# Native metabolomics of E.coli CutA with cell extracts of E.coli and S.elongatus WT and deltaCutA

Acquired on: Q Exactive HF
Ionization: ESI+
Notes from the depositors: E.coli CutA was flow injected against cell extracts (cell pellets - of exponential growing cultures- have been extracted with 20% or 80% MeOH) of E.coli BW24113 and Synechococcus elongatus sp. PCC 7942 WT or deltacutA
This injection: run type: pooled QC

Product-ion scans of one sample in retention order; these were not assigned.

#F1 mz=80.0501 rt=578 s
| peak | mz | I |
| :--- | :--- | :--- |
| 1 | 53.003 | 88 |
| 2 | 53.998 | 12 |
| 3 | 75.566 | 4 |
| 4 | 80.050 | 100 |

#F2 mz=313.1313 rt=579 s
| peak | mz | I |
| :--- | :--- | :--- |
| 1 | 212.107 | 4 |
| 2 | 213.115 | 9 |
| 3 | 219.742 | 2 |
| 4 | 240.102 | 15 |
| 5 | 241.110 | 41 |
| 6 | 257.105 | 4 |
| 7 | 268.097 | 56 |
| 8 | 269.106 | 2 |
| 9 | 284.092 | 3 |
| 10 | 285.100 | 23 |
| 11 | 285.136 | 4 |
| 12 | 286.108 | 17 |
| 13 | 298.107 | 2 |
| 14 | 313.131 | 100 |

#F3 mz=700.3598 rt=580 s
| peak | mz | I |
| :--- | :--- | :--- |
| 1 | 56.068 | 2 |
| 2 | 128.864 | 3 |
| 3 | 144.150 | 3 |
| 4 | 222.012 | 9 |
| 5 | 268.064 | 3 |
| 6 | 268.097 | 100 |
| 7 | 286.107 | 36 |
| 8 | 314.139 | 22 |

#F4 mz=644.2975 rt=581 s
| peak | mz | I |
| :--- | :--- | :--- |
| 1 | 73.029 | 6 |
| 2 | 80.055 | 7 |
| 3 | 89.060 | 6 |
| 4 | 95.925 | 5 |
| 5 | 125.143 | 4 |
| 6 | 268.097 | 100 |
| 7 | 286.108 | 28 |
| 8 | 314.139 | 13 |
| 9 | 463.937 | 4 |

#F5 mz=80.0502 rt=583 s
| peak | mz | I |
| :--- | :--- | :--- |
| 1 | 53.003 | 75 |
| 2 | 53.998 | 14 |
| 3 | 69.424 | 4 |
| 4 | 80.050 | 100 |

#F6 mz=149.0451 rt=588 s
| peak | mz | I |
| :--- | :--- | :--- |
| 1 | 65.040 | 21 |
| 2 | 73.048 | 35 |
| 3 | 75.027 | 31 |
| 4 | 83.907 | 10 |
| 5 | 91.058 | 89 |
| 6 | 93.038 | 51 |
| 7 | 93.071 | 12 |
| 8 | 105.034 | 15 |
| 9 | 119.942 | 11 |
| 10 | 121.029 | 100 |
| 11 | 121.040 | 27 |
| 12 | 149.045 | 63 |

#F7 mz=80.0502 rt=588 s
| peak | mz | I |
| :--- | :--- | :--- |
| 1 | 53.003 | 92 |
| 2 | 53.998 | 20 |
| 3 | 76.934 | 4 |
| 4 | 80.050 | 100 |

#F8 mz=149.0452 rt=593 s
| peak | mz | I |
| :--- | :--- | :--- |
| 1 | 52.959 | 8 |
| 2 | 65.039 | 20 |
| 3 | 73.047 | 25 |
| 4 | 75.027 | 14 |
| 5 | 91.058 | 79 |
| 6 | 93.037 | 39 |
| 7 | 105.034 | 18 |
| 8 | 107.086 | 11 |
| 9 | 121.029 | 100 |
| 10 | 121.039 | 18 |
| 11 | 149.044 | 53 |

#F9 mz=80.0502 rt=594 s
| peak | mz | I |
| :--- | :--- | :--- |
| 1 | 52.387 | 3 |
| 2 | 53.003 | 76 |
| 3 | 53.998 | 16 |
| 4 | 69.578 | 3 |
| 5 | 80.050 | 100 |

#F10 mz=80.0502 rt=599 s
| peak | mz | I |
| :--- | :--- | :--- |
| 1 | 52.446 | 4 |
| 2 | 53.003 | 80 |
| 3 | 53.998 | 16 |
| 4 | 61.171 | 4 |
| 5 | 71.779 | 3 |
| 6 | 80.050 | 100 |

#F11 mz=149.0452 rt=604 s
| peak | mz | I |
| :--- | :--- | :--- |
| 1 | 65.039 | 31 |
| 2 | 69.046 | 24 |
| 3 | 73.048 | 28 |
| 4 | 75.026 | 19 |
| 5 | 88.106 | 11 |
| 6 | 91.058 | 94 |
| 7 | 92.083 | 11 |
| 8 | 93.037 | 41 |
| 9 | 105.034 | 31 |
| 10 | 121.029 | 100 |
| 11 | 121.040 | 32 |
| 12 | 149.044 | 68 |

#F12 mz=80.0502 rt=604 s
| peak | mz | I |
| :--- | :--- | :--- |
| 1 | 53.003 | 75 |
| 2 | 53.998 | 14 |
| 3 | 77.049 | 4 |
| 4 | 80.050 | 100 |
